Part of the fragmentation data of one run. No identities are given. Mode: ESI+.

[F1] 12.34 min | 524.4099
| ProductMz | Int. |
| :--- | :--- |
| 286.1780 | 100 |
| 287.1855 | 27 |
| 288.1798 | 14 |
| 522.6103 | 14 |
| 217.0395 | 13 |
| 183.1502 | 12 |
| 226.1262 | 11 |
| 252.1251 | 11 |
| 89.0583 | 10 |
| 198.0856 | 10 |
| 436.3290 | 10 |
| 171.0623 | 9 |
| 244.1654 | 9 |
| 366.1718 | 9 |
| 195.0950 | 9 |
| 240.9550 | 9 |
| 239.0887 | 9 |
| 299.1507 | 8 |
| 281.2959 | 8 |
| 427.2623 | 8 |
| 184.0822 | 8 |
| 259.2417 | 8 |
| 202.0811 | 8 |
| 286.9518 | 8 |
| 268.1669 | 7 |
| 505.5002 | 7 |
| 322.3477 | 7 |
| 353.0129 | 7 |

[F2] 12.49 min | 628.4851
| ProductMz | Int. |
| :--- | :--- |
| 560.4985 | 100 |
| 561.5021 | 28 |
| 562.5161 | 13 |
| 560.6162 | 12 |
| 106.0489 | 11 |
| 625.3550 | 11 |
| 440.2871 | 11 |
| 625.0170 | 10 |
| 625.3064 | 10 |
| 546.4271 | 10 |
| 581.3538 | 10 |
| 626.6895 | 10 |
| 477.7142 | 9 |
| 184.0796 | 9 |
| 268.1802 | 9 |
| 626.3248 | 9 |
| 549.3212 | 8 |
| 206.0511 | 8 |
| 362.2986 | 8 |
| 262.1691 | 8 |
| 561.5956 | 8 |
| 538.5009 | 7 |
| 599.5392 | 7 |
| 242.8752 | 7 |
| 511.6871 | 6 |
| 543.0865 | 6 |
| 626.5884 | 6 |
| 610.3246 | 6 |

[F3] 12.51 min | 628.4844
| ProductMz | Int. |
| :--- | :--- |
| 560.4960 | 100 |
| 561.4991 | 44 |
| 562.5019 | 18 |
| 131.0350 | 7 |
| 496.0419 | 6 |
| 355.0693 | 6 |
| 578.7954 | 6 |
| 321.2344 | 6 |
| 563.5118 | 6 |
| 375.1529 | 6 |
| 626.6611 | 5 |
| 299.0640 | 5 |
| 559.4008 | 5 |
| 626.5765 | 5 |
| 625.5841 | 5 |
| 374.0372 | 5 |
| 501.8720 | 5 |
| 560.4392 | 5 |
| 625.3928 | 5 |
| 177.1045 | 5 |
| 188.0623 | 5 |
| 309.1687 | 5 |
| 562.5496 | 4 |
| 626.3875 | 4 |
| 283.2825 | 4 |
| 547.7970 | 4 |
| 260.1605 | 4 |
| 625.3101 | 4 |

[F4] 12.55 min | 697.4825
| ProductMz | Int. |
| :--- | :--- |
| 560.5007 | 100 |
| 561.5049 | 38 |
| 562.5042 | 16 |
| 694.6253 | 10 |
| 695.6292 | 9 |
| 560.5742 | 9 |
| 616.6415 | 8 |
| 287.1406 | 8 |
| 611.4152 | 8 |
| 87.0434 | 8 |
| 541.3553 | 8 |
| 120.9652 | 7 |
| 652.5724 | 7 |
| 694.8507 | 7 |
| 197.1886 | 7 |
| 115.0744 | 7 |
| 694.5117 | 7 |
| 372.3717 | 6 |
| 340.3298 | 6 |
| 307.1666 | 6 |
| 563.4720 | 6 |
| 304.9826 | 6 |
| 409.1413 | 6 |
| 521.5093 | 6 |
| 262.2495 | 5 |
| 675.4483 | 5 |
| 358.2388 | 5 |
| 453.7314 | 5 |

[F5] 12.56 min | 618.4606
| ProductMz | Int. |
| :--- | :--- |
| 560.4980 | 100 |
| 561.5015 | 73 |
| 456.0052 | 19 |
| 540.0026 | 18 |
| 562.5102 | 18 |
| 618.4581 | 17 |
| 615.5823 | 15 |
| 616.6285 | 13 |
| 457.9174 | 13 |
| 413.9830 | 12 |
| 254.2830 | 12 |
| 560.6611 | 12 |
| 80.9492 | 11 |
| 295.2280 | 11 |
| 137.0189 | 10 |
| 454.8132 | 10 |
| 291.9446 | 10 |
| 561.5737 | 10 |
| 599.4144 | 10 |
| 189.1581 | 10 |
| 260.1685 | 10 |
| 561.6255 | 10 |
| 355.2849 | 9 |
| 393.9710 | 9 |
| 311.1626 | 9 |
| 455.9670 | 9 |
| 232.1662 | 9 |
| 574.5837 | 9 |

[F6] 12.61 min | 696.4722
| ProductMz | Int. |
| :--- | :--- |
| 560.5013 | 100 |
| 561.5078 | 24 |
| 693.5868 | 12 |
| 694.4681 | 11 |
| 314.2162 | 10 |
| 562.5156 | 10 |
| 229.1434 | 9 |
| 648.2330 | 9 |
| 283.3167 | 9 |
| 661.6428 | 8 |
| 692.5887 | 8 |
| 467.1759 | 8 |
| 175.1291 | 8 |
| 557.6782 | 8 |
| 258.1548 | 8 |
| 399.2343 | 8 |
| 481.4273 | 8 |
| 642.3604 | 7 |
| 529.9869 | 7 |
| 320.2101 | 7 |
| 657.0031 | 7 |
| 694.7929 | 7 |
| 442.3080 | 7 |
| 318.1928 | 6 |
| 450.3671 | 6 |
| 648.4963 | 6 |
| 123.1172 | 6 |
| 692.4692 | 6 |

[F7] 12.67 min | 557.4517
| ProductMz | Int. |
| :--- | :--- |
| 301.2137 | 100 |
| 555.5584 | 27 |
| 302.2166 | 25 |
| 87.0513 | 21 |
| 133.0822 | 18 |
| 437.0977 | 18 |
| 553.2930 | 17 |
| 277.0878 | 16 |
| 227.2037 | 15 |
| 533.0712 | 15 |
| 134.0885 | 15 |
| 239.1410 | 15 |
| 332.9297 | 14 |
| 344.0362 | 14 |
| 241.1155 | 13 |
| 544.8435 | 13 |
| 423.1962 | 13 |
| 506.4886 | 13 |
| 298.2119 | 13 |
| 452.1533 | 13 |
| 159.0661 | 12 |
| 289.1990 | 12 |
| 315.3730 | 12 |
| 327.2020 | 12 |
| 500.5116 | 12 |
| 524.8283 | 12 |
| 554.4506 | 12 |
| 407.4703 | 12 |

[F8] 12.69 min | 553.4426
| ProductMz | Int. |
| :--- | :--- |
| 288.1952 | 100 |
| 289.1978 | 33 |
| 551.6290 | 13 |
| 550.6278 | 10 |
| 301.2195 | 7 |
| 298.2126 | 6 |
| 87.0457 | 6 |
| 240.1103 | 6 |
| 296.3039 | 6 |
| 289.2384 | 6 |
| 290.2034 | 6 |
| 316.3127 | 6 |
| 95.0869 | 5 |
| 289.1145 | 5 |
| 342.2393 | 5 |
| 204.8799 | 5 |
| 167.1076 | 5 |
| 223.2628 | 5 |
| 389.2173 | 5 |
| 97.0997 | 5 |
| 224.7712 | 4 |
| 290.7222 | 4 |
| 301.2621 | 4 |
| 269.2391 | 4 |
| 291.0172 | 4 |
| 321.1392 | 4 |
| 314.2338 | 4 |
| 160.0780 | 4 |

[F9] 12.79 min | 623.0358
| ProductMz | Int. |
| :--- | :--- |
| 540.0042 | 100 |
| 623.0398 | 92 |
| 264.2682 | 84 |
| 455.9826 | 80 |
| 475.9927 | 78 |
| 558.0137 | 53 |
| 619.6067 | 49 |
| 265.2751 | 48 |
| 620.3842 | 48 |
| 537.3841 | 45 |
| 331.9504 | 44 |
| 86.0971 | 42 |
| 133.0871 | 41 |
| 574.3567 | 41 |
| 141.0832 | 40 |
| 290.0115 | 40 |
| 354.3036 | 40 |
| 621.3792 | 40 |
| 125.9926 | 39 |
| 291.9307 | 39 |
| 155.0905 | 39 |
| 278.2477 | 38 |
| 393.9685 | 37 |
| 604.5887 | 37 |
| 255.2348 | 37 |
| 435.3052 | 36 |
| 252.2678 | 35 |
| 331.0036 | 35 |

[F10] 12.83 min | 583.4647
| ProductMz | Int. |
| :--- | :--- |
| 264.2660 | 100 |
| 301.2149 | 73 |
| 265.2694 | 39 |
| 583.4650 | 22 |
| 302.2143 | 17 |
| 83.8666 | 15 |
| 234.0131 | 14 |
| 443.1771 | 13 |
| 536.4717 | 12 |
| 324.2773 | 12 |
| 339.1528 | 12 |
| 581.3108 | 11 |
| 87.0436 | 11 |
| 213.2661 | 11 |
| 261.9496 | 11 |
| 252.2667 | 10 |
| 342.2532 | 10 |
| 327.3343 | 10 |
| 270.2505 | 9 |
| 581.4529 | 9 |
| 439.1980 | 9 |
| 172.0722 | 8 |
| 298.2534 | 8 |
| 566.5466 | 8 |
| 135.1144 | 8 |
| 189.0040 | 8 |
| 266.2799 | 8 |
| 559.8666 | 8 |

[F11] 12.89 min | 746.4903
| ProductMz | Int. |
| :--- | :--- |
| 663.4557 | 100 |
| 607.3929 | 90 |
| 685.4324 | 72 |
| 495.2692 | 66 |
| 551.3287 | 57 |
| 686.4430 | 46 |
| 552.3264 | 44 |
| 664.4553 | 35 |
| 608.3969 | 32 |
| 687.4537 | 32 |
| 83.0587 | 29 |
| 553.3638 | 28 |
| 609.3902 | 24 |
| 87.0563 | 23 |
| 496.2722 | 23 |
| 184.0720 | 22 |
| 688.4548 | 21 |
| 439.1938 | 20 |
| 617.5062 | 20 |
| 80.0484 | 18 |
| 205.1278 | 18 |
| 122.1048 | 18 |
| 473.3062 | 17 |
| 605.4388 | 17 |
| 608.4653 | 17 |
| 554.3340 | 17 |
| 746.4882 | 17 |
| 743.5891 | 16 |

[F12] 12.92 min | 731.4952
| ProductMz | Int. |
| :--- | :--- |
| 686.4390 | 100 |
| 687.4418 | 87 |
| 688.4415 | 22 |
| 685.4338 | 8 |
| 689.4413 | 4 |
| 686.5171 | 4 |
| 728.4661 | 4 |
| 184.0735 | 3 |
| 304.2888 | 3 |
| 686.5684 | 3 |
| 664.4636 | 3 |

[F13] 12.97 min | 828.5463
| ProductMz | Int. |
| :--- | :--- |
| 166.0977 | 100 |
| 165.1111 | 43 |
| 264.2681 | 29 |
| 689.6490 | 15 |
| 537.3757 | 15 |
| 630.6205 | 14 |
| 53.9341 | 14 |
| 163.0989 | 14 |
| 441.2427 | 14 |
| 763.5130 | 13 |
| 685.4310 | 13 |
| 88.0463 | 13 |
| 167.1057 | 13 |
| 648.6161 | 13 |
| 495.2954 | 12 |
| 124.0907 | 11 |
| 642.5679 | 11 |
| 551.3169 | 11 |
| 649.6814 | 11 |
| 685.0505 | 11 |
| 163.1281 | 11 |
| 443.2367 | 10 |
| 684.5818 | 10 |
| 688.6055 | 10 |
| 762.4642 | 10 |
| 769.5118 | 10 |
| 398.0198 | 9 |
| 591.4866 | 9 |

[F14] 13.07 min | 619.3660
| ProductMz | Int. |
| :--- | :--- |
| 264.2684 | 100 |
| 619.3695 | 52 |
| 616.5842 | 48 |
| 282.2787 | 31 |
| 188.1041 | 18 |
| 393.9937 | 18 |
| 295.2450 | 17 |
| 617.5303 | 17 |
| 99.9948 | 17 |
| 340.3561 | 16 |
| 84.0783 | 15 |
| 86.9587 | 15 |
| 206.9713 | 15 |
| 490.2880 | 15 |
| 617.4476 | 15 |
| 235.1315 | 14 |
| 298.2582 | 14 |
| 558.0272 | 14 |
| 158.1201 | 14 |
| 241.0976 | 14 |
| 357.1455 | 14 |
| 574.3566 | 13 |
| 586.4755 | 13 |
| 265.2751 | 13 |
| 457.9936 | 13 |
| 121.0529 | 12 |
| 414.0057 | 12 |
| 550.2870 | 12 |

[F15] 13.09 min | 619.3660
| ProductMz | Int. |
| :--- | :--- |
| 619.3645 | 100 |
| 264.2710 | 72 |
| 252.2711 | 52 |
| 540.0066 | 32 |
| 415.9760 | 29 |
| 282.2818 | 26 |
| 573.3453 | 23 |
| 476.0026 | 22 |
| 477.9914 | 20 |
| 364.3639 | 18 |
| 395.0000 | 18 |
| 487.0225 | 18 |
| 541.0089 | 17 |
| 125.8921 | 17 |
| 144.9819 | 17 |
| 617.5681 | 16 |
| 364.9903 | 15 |
| 238.2476 | 15 |
| 536.0316 | 15 |
| 575.0067 | 15 |
| 604.6026 | 15 |
| 616.5967 | 15 |
| 617.5280 | 14 |
| 269.9378 | 14 |
| 394.0287 | 14 |
| 211.2021 | 14 |
| 355.3778 | 14 |
| 370.8009 | 14 |

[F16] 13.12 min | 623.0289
| ProductMz | Int. |
| :--- | :--- |
| 264.2686 | 100 |
| 623.0319 | 61 |
| 253.2717 | 53 |
| 540.0042 | 51 |
| 477.9785 | 46 |
| 265.2693 | 44 |
| 252.2704 | 40 |
| 619.3595 | 27 |
| 393.9702 | 26 |
| 282.2762 | 25 |
| 558.0215 | 23 |
| 441.7815 | 19 |
| 621.3663 | 19 |
| 619.5997 | 18 |
| 369.3474 | 18 |
| 111.0816 | 17 |
| 272.2286 | 17 |
| 620.3665 | 17 |
| 252.8801 | 17 |
| 506.1263 | 17 |
| 610.8795 | 16 |
| 311.9616 | 16 |
| 337.1103 | 16 |
| 480.7137 | 15 |
| 560.0420 | 15 |
| 277.0183 | 15 |
| 415.9651 | 15 |
| 464.1818 | 15 |

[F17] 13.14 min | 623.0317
| ProductMz | Int. |
| :--- | :--- |
| 264.2670 | 100 |
| 540.0056 | 50 |
| 623.0294 | 36 |
| 265.2738 | 31 |
| 252.2675 | 24 |
| 477.9913 | 22 |
| 413.9717 | 21 |
| 475.9949 | 17 |
| 415.9750 | 16 |
| 198.0972 | 13 |
| 86.1062 | 13 |
| 558.0030 | 13 |
| 283.2851 | 12 |
| 604.6130 | 12 |
| 274.9482 | 12 |
| 620.3735 | 12 |
| 620.6196 | 11 |
| 331.9507 | 11 |
| 103.0047 | 10 |
| 457.9847 | 10 |
| 476.9831 | 10 |
| 137.1327 | 10 |
| 200.9556 | 10 |
| 211.1993 | 10 |
| 481.1620 | 10 |
| 86.0435 | 10 |
| 535.2911 | 10 |
| 204.9770 | 10 |

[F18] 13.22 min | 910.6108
| ProductMz | Int. |
| :--- | :--- |
| 247.1664 | 100 |
| 124.0883 | 56 |
| 283.0183 | 28 |
| 248.1691 | 19 |
| 907.5221 | 18 |
| 337.2748 | 13 |
| 216.9246 | 12 |
| 107.0626 | 12 |
| 230.9708 | 11 |
| 908.5197 | 11 |
| 840.5089 | 10 |
| 242.2839 | 10 |
| 577.5234 | 9 |
| 851.6655 | 9 |
| 429.2868 | 9 |
| 158.9609 | 9 |
| 737.4192 | 9 |
| 853.6536 | 9 |
| 226.9498 | 8 |
| 104.1172 | 8 |
| 402.8971 | 8 |
| 645.9985 | 8 |
| 162.0737 | 8 |
| 336.8441 | 8 |
| 591.9512 | 8 |
| 556.4963 | 8 |
| 125.0879 | 7 |
| 362.1134 | 7 |

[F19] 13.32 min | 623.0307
| ProductMz | Int. |
| :--- | :--- |
| 623.0349 | 100 |
| 540.0077 | 97 |
| 558.0212 | 45 |
| 331.9546 | 39 |
| 475.9978 | 39 |
| 413.9807 | 35 |
| 415.9679 | 33 |
| 351.9618 | 30 |
| 264.2680 | 30 |
| 411.9740 | 26 |
| 241.9373 | 25 |
| 125.9923 | 24 |
| 477.9944 | 23 |
| 393.9684 | 22 |
| 541.0207 | 21 |
| 455.9876 | 18 |
| 540.3567 | 16 |
| 478.9906 | 16 |
| 282.2872 | 15 |
| 274.9412 | 14 |
| 252.2722 | 14 |
| 353.0169 | 14 |
| 458.9843 | 14 |
| 415.7661 | 13 |
| 83.9414 | 13 |
| 246.2106 | 13 |
| 295.0051 | 13 |
| 307.8010 | 13 |

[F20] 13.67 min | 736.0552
| ProductMz | Int. |
| :--- | :--- |
| 644.0140 | 100 |
| 115.0364 | 23 |
| 526.9214 | 12 |
| 645.0303 | 12 |
| 584.9452 | 12 |
| 333.4128 | 12 |
| 540.2744 | 12 |
| 423.2991 | 11 |
| 585.8205 | 11 |
| 328.9271 | 10 |
| 639.6235 | 10 |
| 499.5345 | 10 |
| 628.9500 | 10 |
| 339.9930 | 9 |
| 496.8014 | 9 |
| 702.4335 | 9 |
| 112.9943 | 9 |
| 211.1386 | 9 |
| 280.9166 | 9 |
| 498.8150 | 9 |
| 580.8658 | 9 |
| 714.3747 | 9 |
| 560.7581 | 8 |
| 718.1999 | 8 |
| 578.9510 | 8 |
| 645.9951 | 8 |
| 646.1253 | 8 |
| 240.1415 | 8 |

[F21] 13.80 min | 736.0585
| ProductMz | Int. |
| :--- | :--- |
| 644.0117 | 100 |
| 645.0212 | 20 |
| 129.1017 | 12 |
| 468.3629 | 11 |
| 575.8123 | 11 |
| 676.5649 | 11 |
| 537.8692 | 10 |
| 478.3011 | 10 |
| 417.3567 | 10 |
| 216.1212 | 9 |
| 375.8823 | 9 |
| 477.4016 | 9 |
| 488.6599 | 9 |
| 115.0374 | 9 |
| 541.8135 | 8 |
| 560.7246 | 8 |
| 564.7517 | 8 |
| 586.7682 | 8 |
| 590.7812 | 8 |
| 685.0608 | 8 |
| 149.0138 | 8 |
| 293.1474 | 8 |
| 710.7286 | 8 |
| 504.9288 | 8 |
| 646.6149 | 8 |
| 519.8312 | 7 |
| 644.0950 | 7 |
| 592.8220 | 7 |

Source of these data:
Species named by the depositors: Homo sapiens
Acquired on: maXis
Preparation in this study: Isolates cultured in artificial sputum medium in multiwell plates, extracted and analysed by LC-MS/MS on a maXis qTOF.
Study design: Cystic fibrosis bacterial and fungal isolates were grown in artificial sputum medium in plate format and profiled by LC-MS/MS. The design is a collection of isolates with blanks and mixed-culture controls, not a designed comparison.
Sample: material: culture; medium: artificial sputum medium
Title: CF Strains ASM Media
Repository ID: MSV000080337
